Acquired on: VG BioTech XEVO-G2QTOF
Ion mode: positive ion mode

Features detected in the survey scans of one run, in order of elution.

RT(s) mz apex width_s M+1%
273 163.040 1.5e2 1 -
274 128.953 2.0e2 1 -
274 202.954 1.7e2 1 -
274 626.284 1.4e2 2 -
274 195.143 1.4e2 1 -
274 133.101 1.3e2 1 -
274 606.275 2.8e2 2 -
274 171.993 2.1e2 3 -
274 169.981 2.8e2 1 -
274 181.121 2.0e2 1 -
274 574.265 1.5e2 1 -
274 714.291 1.4e2 1 -
274 163.133 1.3e2 2 -
274 154.992 1.7e2 3 -
274 365.146 1.7e2 3 -
275 167.072 2.9e2 2 -
275 158.002 1.7e2 2 -
275 153.008 1.2e2 2 -
275 191.141 1.4e2 2 -
275 112.017 3.1e2 2 -
275 130.969 1.8e2 2 -
275 169.083 1.5e2 2 -
275 153.127 2.6e2 2 -
275 592.302 3.6e2 3 -
275 128.953 1.9e2 3 -
275 185.082 1.3e2 1 -
275 156.966 1.3e2 2 -
275 182.961 1.2e2 2 -
276 130.966 3.5e2 4 -
276 211.132 2.2e2 2 -
276 236.146 2.2e2 2 -
276 125.059 1.6e2 2 -
276 163.041 1.4e2 2 -
276 186.955 3.4e2 14 -
276 404.189 2.0e2 2 -
276 547.192 1.9e2 2 -
276 574.288 1.3e2 3 -
276 169.085 2.7e2 3 -
276 286.638 2.0e2 4 -
276 423.200 1.5e2 3 -
277 236.141 1.7e2 6 -
277 583.236 1.5e2 3 -
278 243.084 2.5e2 2 -
279 567.217 1.7e2 3 -
279 243.092 3.6e2 2 -
279 128.950 3.3e2 1 -
279 141.956 1.1e2 6 -
279 594.307 2.3e2 2 32
279 171.997 1.6e2 2 -
280 182.984 2.4e2 3 -
280 181.123 1.8e2 4 -
280 236.138 1.6e2 3 -
280 594.325 1.5e2 2 -
280 169.972 2.1e2 5 -
280 171.148 1.4e2 2 -
280 211.129 1.2e2 5 -
281 423.284 2.4e2 2 -
281 171.100 1.6e2 2 -
281 158.004 1.7e2 2 -
281 593.291 1.3e2 2 -
282 182.987 2.4e2 2 -
282 125.097 2.1e2 4 -
282 453.265 1.3e2 3 -
282 169.090 2.9e2 1 -
282 738.351 1.8e2 2 -
282 147.931 1.2e2 1 -
282 405.279 1.2e2 1 -
282 128.953 2.2e2 1 -
282 567.224 1.6e2 2 -
282 130.009 1.3e2 1 -
282 253.143 1.2e2 3 -
282 156.965 1.2e2 2 -
282 441.301 2.4e2 4 -
282 309.216 1.6e2 1 -
282 149.930 1.3e2 3 -
282 139.113 1.2e2 4 -
282 327.231 2.5e2 2 -
283 435.251 3.0e2 1 -
283 365.146 2.5e2 2 -
283 753.343 1.6e2 1 -
283 153.128 1.6e2 3 -
283 197.118 1.4e2 2 -
283 195.139 1.2e2 4 -
283 719.325 1.2e2 2 -
283 345.241 2.2e2 1 -
283 171.993 2.2e2 2 -
283 209.156 2.1e2 3 -
283 330.123 1.2e2 2 -
283 409.169 2.1e2 2 -
283 534.216 1.4e2 2 -
283 569.240 1.9e2 2 -
283 427.320 1.3e2 2 -
283 469.253 1.2e2 2 -
283 309.225 1.2e2 1 -
283 147.116 1.1e2 3 -
283 365.140 3.3e2 2 -
283 552.232 3.2e2 1 -
283 102.034 1.7e2 2 -
283 190.955 1.3e2 1 -
283 421.183 1.5e2 3 -
283 458.212 1.3e2 1 -
284 130.966 2.6e2 3 -
284 143.069 2.4e2 2 -
284 552.248 2.0e2 1 -
284 381.130 1.8e2 2 -
284 487.274 1.5e2 1 -
284 408.257 1.4e2 2 -
284 753.318 1.2e2 2 -
284 169.977 3.1e2 3 -
284 182.984 1.8e2 1 -
284 592.290 1.6e2 2 -
284 143.108 1.3e2 1 -
284 336.125 2.8e2 4 -
284 128.950 2.6e2 1 -
284 163.038 2.5e2 3 -
284 381.138 1.7e2 2 -
284 495.158 1.6e2 3 -
284 125.093 1.5e2 2 -
285 163.041 1.3e2 3 -
286 90.504 1.4e2 3 -
286 188.958 1.9e2 1 -
286 143.106 1.9e2 1 -
286 681.296 2.6e2 1 -
286 455.261 2.4e2 2 -
286 648.199 2.0e2 2 -
286 130.968 1.8e2 2 -
286 237.149 1.7e2 2 -
286 154.991 1.7e2 1 -
287 544.229 1.7e2 2 -
287 609.297 1.2e2 2 -
287 459.283 1.8e2 2 -
287 570.249 1.4e2 1 -
287 682.308 1.2e2 2 -
287 237.161 1.1e2 2 -
287 170.086 2.2e2 4 -
287 407.253 1.9e2 2 -
287 436.257 1.2e2 1 -
287 223.985 1.2e2 7 -
287 151.076 3.3e2 5 -
287 141.093 2.5e2 2 -
287 608.272 2.1e2 2 44
287 425.269 1.6e2 2 -
288 590.283 2.2e2 3 -
288 128.947 2.0e2 2 -
288 111.520 1.5e2 1 -
288 610.307 2.3e2 3 -
288 123.082 2.0e2 2 -
288 187.095 3.1e2 2 -
288 199.993 2.4e2 3 -
288 141.090 2.0e2 3 -
288 608.287 2.3e2 3 -
288 590.293 1.1e2 1 -
289 489.285 3.1e2 3 -
289 472.283 2.2e2 2 37
289 130.968 2.7e2 3 -
289 127.036 1.7e2 1 -
289 195.139 1.7e2 8 -
289 435.245 1.6e2 2 -
289 153.130 1.2e2 2 -
289 459.291 1.9e2 1 -
289 184.988 1.2e2 2 -
289 335.122 2.1e2 1 -
289 569.265 1.6e2 2 -
289 197.115 1.6e2 3 -
289 987.472 1.2e2 2 -
290 153.127 1.2e2 3 -
290 442.298 1.6e2 1 -
290 102.035 1.3e2 3 -
290 690.240 1.6e2 1 -
290 154.989 1.5e2 2 -
290 112.018 3.2e2 5 -
290 182.985 1.8e2 3 -
290 191.139 2.0e2 3 -
290 142.121 1.3e2 1 -
290 133.099 1.1e2 2 -
291 405.281 2.8e2 3 -
291 439.192 2.3e2 1 -
291 191.145 2.1e2 1 -
291 345.237 1.4e2 3 -
291 606.269 3.2e2 1 -
291 570.246 2.6e2 2 -
291 245.120 2.4e2 2 -
291 142.125 1.6e2 1 -
291 551.222 1.6e2 1 -
291 130.008 1.3e2 3 -
291 151.096 1.1e2 3 -
291 128.946 2.0e2 4 -
291 125.097 1.6e2 3 -
291 603.344 1.3e2 3 -
291 610.300 3.0e2 3 -
291 648.205 2.8e2 4 -
291 603.363 1.8e2 3 -
291 327.225 1.6e2 4 -
291 135.118 1.5e2 3 -
291 155.105 1.5e2 5 -
291 610.321 1.4e2 3 -
293 648.221 2.6e2 3 -
293 175.146 2.3e2 3 -
293 537.254 1.5e2 4 38
293 109.099 1.1e2 6 -
